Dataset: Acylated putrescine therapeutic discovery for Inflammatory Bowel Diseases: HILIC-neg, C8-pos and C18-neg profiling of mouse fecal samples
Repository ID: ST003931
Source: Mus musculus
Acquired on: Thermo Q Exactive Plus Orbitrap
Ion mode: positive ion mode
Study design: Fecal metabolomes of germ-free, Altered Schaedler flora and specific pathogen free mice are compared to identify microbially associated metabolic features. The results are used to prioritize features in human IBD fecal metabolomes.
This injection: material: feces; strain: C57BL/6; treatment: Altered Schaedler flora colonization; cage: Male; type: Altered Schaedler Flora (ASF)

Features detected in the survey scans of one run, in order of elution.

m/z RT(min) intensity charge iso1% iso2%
766.559 8.56 2.8e5 1 46 -
705.521 8.56 2.7e5 2 83 -
646.540 8.57 7.3e5 1 53 12
842.958 8.57 2.2e5 - - -
653.454 8.57 8.8e5 1 40 13
588.946 8.57 7.7e5 - - -
794.260 8.57 3.8e5 - - -
584.562 8.57 2.5e5 - - -
694.511 8.57 2.3e5 2 114 -
647.232 8.57 7.8e5 1 11 -
647.483 8.57 6.0e5 - - -
635.975 8.57 5.1e5 2 120 -
601.496 8.57 2.5e5 1 42 -
600.204 8.58 3.2e5 - - -
588.696 8.58 9.9e5 2 39 -
588.445 8.58 7.3e5 1 22 -
694.762 8.58 3.4e5 - - -
704.522 8.58 2.4e5 - - -
778.582 8.59 1.0e6 3 124 -
709.523 8.59 4.3e5 - - -
606.543 8.59 2.6e5 1 40 -
777.549 8.59 2.4e5 1 34 -
779.919 8.59 2.2e5 - - -
746.570 8.59 6.5e5 1 54 13
683.505 8.60 2.9e5 - - -
779.585 8.61 4.8e5 - - -
537.536 8.61 4.5e5 1 36 -
683.756 8.61 4.0e5 2 53 -
941.617 8.61 2.7e5 1 51 -
842.289 8.61 4.9e5 - - -
842.624 8.61 3.3e5 - - -
625.720 8.61 3.2e5 - - -
449.433 8.61 3.1e5 1 37 -
827.280 8.62 3.5e5 - - -
684.006 8.62 3.8e5 - - -
625.219 8.63 6.9e5 1 10 -
672.498 8.63 3.6e5 - - -
624.968 8.63 5.4e5 2 97 -
827.948 8.63 4.0e5 - - -
827.614 8.64 5.7e5 - - -
